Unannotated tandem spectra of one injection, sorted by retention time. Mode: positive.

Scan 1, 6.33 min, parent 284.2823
mz: 284.2818, 200.1839, 172.1487, 156.1138, 130.0968, 116.0767, 102.0630, 97.0724, 97.0371, 95.0552, 88.0451, 83.0528, 71.0525
rel_int: 999, 17, 19, 15, 23, 27, 103, 15, 30, 32, 120, 25, 27

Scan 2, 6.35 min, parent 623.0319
mz: 623.0320, 558.0151, 541.0062, 540.0038, 477.9854, 475.9902, 457.9789, 455.9826, 415.9666, 413.9715, 395.9595, 393.9640, 373.9580, 353.9481, 351.9511, 333.9406, 331.9439, 329.9489, 291.9268, 289.9311, 287.9355, 269.9226
rel_int: 807, 331, 90, 999, 372, 254, 70, 230, 144, 151, 46, 267, 44, 54, 101, 43, 140, 42, 47, 79, 48, 42

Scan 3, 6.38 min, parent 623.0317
mz: 623.0320, 558.0156, 541.0071, 540.0043, 477.9854, 475.9899, 457.9774, 455.9816, 415.9675, 413.9698, 393.9636, 373.9574, 353.9455, 351.9511, 333.9393, 331.9441, 329.9469, 311.9364, 291.9263, 289.9303, 287.9352, 269.9258
rel_int: 811, 321, 92, 999, 388, 237, 62, 204, 131, 145, 238, 45, 51, 86, 39, 126, 45, 45, 43, 78, 42, 43

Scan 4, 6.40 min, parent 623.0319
mz: 623.0317, 558.0154, 541.0056, 540.0040, 477.9852, 475.9898, 457.9791, 455.9825, 415.9665, 413.9703, 395.9587, 393.9631, 353.9474, 351.9508, 333.9398, 331.9437, 329.9481, 311.9371, 290.9157, 289.9308, 287.9354, 269.9238
rel_int: 843, 332, 90, 999, 407, 208, 63, 213, 137, 171, 41, 249, 50, 76, 43, 137, 46, 43, 42, 76, 53, 52

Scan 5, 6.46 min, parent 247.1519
mz: 172.0920, 154.0522, 148.0626, 137.0493, 131.0233, 125.0597, 124.0607, 120.0533, 107.0342, 98.0295, 70.0326
rel_int: 47, 182, 229, 37, 35, 38, 999, 210, 96, 90, 38

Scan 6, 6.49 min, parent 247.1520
mz: 172.0903, 165.0922, 154.0504, 153.0422, 148.0636, 125.0643, 124.0610, 120.0543, 107.0366, 103.0254, 98.0322, 83.0287
rel_int: 57, 135, 178, 49, 306, 87, 999, 190, 38, 36, 43, 42

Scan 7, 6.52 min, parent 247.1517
mz: 165.0920, 154.0514, 153.0411, 148.0629, 125.0629, 124.0607, 121.0613, 120.0551, 107.0330, 103.0266, 98.0308, 83.0282, 70.0306
rel_int: 109, 200, 53, 318, 157, 999, 44, 217, 64, 73, 87, 54, 57

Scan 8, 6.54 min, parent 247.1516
mz: 189.0957, 165.0923, 155.0551, 154.0512, 148.0635, 125.0630, 124.0610, 121.0578, 120.0546, 107.0318, 103.0216, 98.0322, 91.0249, 83.0305, 70.0298
rel_int: 42, 64, 40, 135, 321, 118, 999, 41, 227, 55, 46, 89, 41, 40, 50

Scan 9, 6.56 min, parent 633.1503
mz: 633.1503, 361.0162, 358.0619, 357.0603, 356.0611, 355.0616, 301.0528, 300.0508, 299.0488, 286.9911, 285.9946, 284.9943, 281.0350, 268.9838, 227.0232, 225.0458, 225.0219, 224.0460, 223.0472, 194.9825, 149.0220, 73.0136
rel_int: 999, 69, 80, 174, 140, 86, 80, 57, 107, 92, 47, 105, 37, 37, 53, 81, 64, 51, 105, 43, 50, 51

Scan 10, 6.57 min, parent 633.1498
mz: 633.1494, 431.0826, 373.0902, 361.0184, 360.0201, 359.0213, 358.0606, 357.0591, 356.0625, 355.0613, 301.0486, 300.0505, 299.0495, 286.9947, 285.9963, 284.9974, 226.0276, 225.0275, 224.0464, 223.0465, 167.0331, 73.0141
rel_int: 999, 51, 72, 89, 34, 33, 52, 239, 89, 86, 88, 55, 147, 75, 82, 97, 70, 84, 66, 149, 33, 40

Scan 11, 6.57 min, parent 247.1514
mz: 189.0923, 165.0914, 154.0519, 148.0635, 125.0641, 124.0605, 120.0549, 107.0324, 98.0309, 83.0280
rel_int: 47, 154, 142, 406, 112, 999, 224, 82, 95, 57

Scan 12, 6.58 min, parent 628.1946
mz: 625.0349, 429.0775, 371.0913, 359.0204, 357.0587, 356.0608, 355.0606, 341.0071, 301.0463, 300.0507, 299.0494, 286.9927, 285.9989, 284.9965, 281.0368, 266.9852, 225.0270, 224.0472, 223.0471, 167.0336, 149.0222, 73.0133
rel_int: 95, 84, 110, 283, 238, 395, 999, 80, 114, 149, 550, 135, 99, 506, 127, 112, 424, 168, 568, 118, 103, 83

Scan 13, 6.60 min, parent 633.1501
mz: 633.1485, 375.0706, 361.0186, 358.0623, 357.0586, 356.0631, 355.0601, 302.0454, 301.0495, 300.0505, 299.0502, 285.9947, 284.9964, 283.0347, 281.0378, 268.9803, 227.0224, 226.0290, 225.0441, 225.0293, 224.0473, 223.0468
rel_int: 999, 42, 116, 95, 300, 153, 142, 58, 105, 76, 74, 61, 77, 39, 42, 45, 52, 53, 102, 100, 107, 164

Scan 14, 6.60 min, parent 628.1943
mz: 625.0356, 371.0939, 360.0210, 359.0203, 357.0601, 356.0616, 355.0604, 301.0466, 300.0476, 299.0504, 286.9967, 285.9995, 284.9962, 281.0377, 266.9832, 225.0271, 224.0478, 223.0468, 207.0136, 167.0342, 149.0209, 73.0135
rel_int: 86, 113, 106, 280, 254, 364, 999, 98, 160, 497, 92, 96, 504, 171, 113, 347, 150, 578, 99, 84, 81, 104

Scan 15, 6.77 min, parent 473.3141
mz: 471.3182, 418.2536, 417.2538, 363.1580, 362.1851, 361.1839, 353.3346, 307.0977, 306.1229, 305.1187, 251.0325, 250.0547, 249.0516, 173.0144, 170.9906
rel_int: 29, 63, 103, 73, 202, 999, 52, 127, 174, 621, 205, 31, 360, 38, 38

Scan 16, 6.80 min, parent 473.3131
mz: 473.3135, 471.3279, 417.2469, 364.1716, 363.1622, 362.1902, 361.1841, 347.1647, 308.0999, 307.0998, 306.1208, 305.1201, 251.0332, 250.0573, 249.0517, 181.0597
rel_int: 41, 57, 205, 58, 133, 346, 999, 42, 75, 138, 116, 694, 291, 46, 527, 40

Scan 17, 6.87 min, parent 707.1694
mz: 707.1692, 537.4810, 431.0791, 373.0872, 372.0996, 361.0214, 360.0169, 359.0221, 358.0569, 357.0583, 356.0610, 355.0606, 343.0075, 301.0467, 300.0517, 299.0518, 285.9989, 285.0002, 225.0371, 223.0476, 167.0316, 73.0130
rel_int: 999, 80, 58, 99, 55, 77, 97, 80, 100, 324, 136, 214, 56, 69, 109, 132, 82, 101, 78, 71, 56, 58

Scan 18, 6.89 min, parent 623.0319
mz: 623.0317, 558.0150, 541.0076, 540.0041, 477.9854, 475.9896, 457.9775, 455.9827, 415.9654, 413.9713, 395.9598, 393.9634, 353.9463, 351.9517, 331.9436, 329.9487, 309.9401, 291.9261, 290.9157, 289.9308, 269.9237, 125.9658
rel_int: 770, 330, 103, 999, 411, 248, 64, 219, 155, 168, 55, 251, 52, 82, 142, 51, 42, 47, 54, 76, 47, 41

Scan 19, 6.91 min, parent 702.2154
mz: 430.0833, 429.0833, 372.0965, 371.0907, 360.0209, 359.0192, 357.0591, 356.0619, 355.0605, 341.0106, 300.0501, 299.0500, 286.9939, 284.9967, 281.0388, 266.9863, 225.0263, 224.0486, 223.0463, 167.0339, 149.0222, 73.0138
rel_int: 122, 215, 69, 230, 144, 496, 205, 392, 999, 117, 115, 521, 67, 354, 137, 76, 224, 101, 406, 92, 96, 93

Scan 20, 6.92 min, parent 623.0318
mz: 623.0316, 558.0151, 541.0057, 540.0044, 477.9851, 475.9896, 457.9789, 455.9823, 415.9667, 413.9709, 395.9595, 393.9637, 353.9468, 352.9351, 351.9516, 333.9399, 331.9430, 291.9269, 289.9312, 287.9352, 269.9227, 125.9661
rel_int: 901, 357, 104, 999, 417, 249, 62, 223, 149, 155, 54, 270, 51, 46, 97, 47, 120, 48, 82, 53, 51, 48

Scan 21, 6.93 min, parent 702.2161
mz: 429.0820, 371.0916, 361.0171, 360.0221, 359.0202, 357.0608, 356.0601, 355.0606, 341.0075, 301.0483, 300.0512, 299.0503, 297.0707, 285.9966, 284.9968, 281.0382, 266.9862, 225.0266, 224.0469, 223.0456, 167.0336, 73.0141
rel_int: 215, 280, 99, 146, 454, 194, 359, 999, 170, 100, 128, 559, 92, 81, 291, 127, 80, 191, 104, 383, 88, 82

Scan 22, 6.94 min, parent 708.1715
mz: 708.1712, 607.3900, 537.4883, 431.0814, 371.0907, 361.0162, 360.0244, 359.0158, 358.0547, 357.0577, 356.0656, 355.0602, 302.0494, 301.0479, 300.0532, 299.0522, 286.9955, 284.9972, 268.9716, 227.0304, 225.0431, 223.0465
rel_int: 999, 38, 47, 36, 37, 61, 41, 67, 94, 143, 103, 93, 50, 67, 77, 98, 61, 69, 34, 36, 59, 91

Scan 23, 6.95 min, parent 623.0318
mz: 623.0318, 558.0150, 541.0059, 540.0042, 477.9850, 475.9894, 457.9779, 455.9828, 415.9664, 413.9705, 393.9632, 373.9558, 353.9467, 351.9508, 333.9402, 331.9439, 329.9490, 291.9266, 290.9162, 289.9309, 287.9356, 269.9228
rel_int: 864, 312, 98, 999, 380, 233, 67, 226, 136, 175, 278, 46, 55, 107, 45, 133, 46, 46, 47, 94, 45, 48

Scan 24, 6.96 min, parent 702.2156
mz: 430.0893, 429.0808, 371.0898, 361.0138, 360.0228, 359.0202, 357.0576, 356.0612, 355.0599, 341.0102, 300.0478, 299.0503, 297.0718, 285.9975, 284.9955, 282.0367, 281.0381, 225.0271, 224.0452, 223.0466, 194.9816, 167.0336
rel_int: 86, 210, 248, 107, 193, 528, 246, 343, 999, 141, 141, 725, 134, 105, 277, 87, 227, 220, 99, 471, 175, 224

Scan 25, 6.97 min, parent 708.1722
mz: 708.1726, 705.3979, 608.3982, 607.3849, 552.3336, 551.3267, 537.4899, 495.2705, 362.0190, 361.0200, 358.0673, 357.0630, 355.0641, 301.0475, 287.0005, 286.0019, 225.0428, 223.0479, 194.9846
rel_int: 999, 80, 68, 91, 85, 140, 184, 112, 80, 109, 136, 82, 74, 155, 77, 73, 97, 106, 74

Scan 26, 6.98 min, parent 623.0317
mz: 623.0314, 558.0145, 541.0069, 540.0041, 477.9857, 475.9898, 457.9787, 455.9832, 415.9663, 413.9713, 393.9638, 373.9569, 353.9465, 351.9516, 333.9392, 331.9441, 291.9255, 290.9157, 289.9304, 287.9348, 269.9239, 125.9656
rel_int: 788, 327, 108, 999, 421, 227, 70, 202, 136, 151, 262, 51, 54, 102, 46, 137, 48, 52, 75, 49, 49, 44

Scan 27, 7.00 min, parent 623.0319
mz: 623.0320, 558.0142, 541.0067, 540.0036, 478.9864, 477.9854, 475.9897, 457.9783, 455.9828, 415.9657, 413.9703, 395.9586, 393.9648, 353.9463, 351.9507, 331.9441, 291.9258, 290.9161, 289.9315, 287.9354, 269.9238, 125.9652
rel_int: 881, 334, 89, 999, 42, 391, 252, 71, 235, 149, 155, 50, 257, 53, 101, 126, 44, 48, 76, 44, 48, 42

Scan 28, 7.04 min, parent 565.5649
mz: 565.5640, 328.3269, 327.3264, 312.3107, 311.3043, 310.2988, 309.3151, 300.2972, 299.2941, 284.2787, 283.2699, 282.2670, 281.2820, 190.8833, 184.8717
rel_int: 56, 30, 229, 70, 238, 999, 148, 55, 189, 49, 214, 854, 164, 31, 24

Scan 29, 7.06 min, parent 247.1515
mz: 165.0918, 154.0516, 148.0638, 125.0658, 124.0614, 120.0540, 107.0330, 98.0295, 83.0310, 70.0327
rel_int: 59, 96, 209, 53, 999, 94, 120, 33, 39, 31

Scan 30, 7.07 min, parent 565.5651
mz: 565.5640, 328.3304, 327.3253, 312.3057, 311.3018, 310.2988, 309.3148, 300.2977, 299.2932, 284.2832, 283.2713, 282.2673, 281.2832
rel_int: 64, 54, 179, 51, 239, 976, 183, 60, 151, 37, 202, 999, 226

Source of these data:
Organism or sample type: Staphylococcus sp.
MS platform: impact HD
Study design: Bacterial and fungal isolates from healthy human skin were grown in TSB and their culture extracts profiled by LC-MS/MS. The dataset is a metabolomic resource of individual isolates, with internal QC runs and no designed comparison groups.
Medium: TSB
Extract: SPE HLB, 100% MeOH elution
Setting: human skin isolate
Material: culture extract of skin isolate
Dataset: Human Skin Microbiome Isolates
Keywords: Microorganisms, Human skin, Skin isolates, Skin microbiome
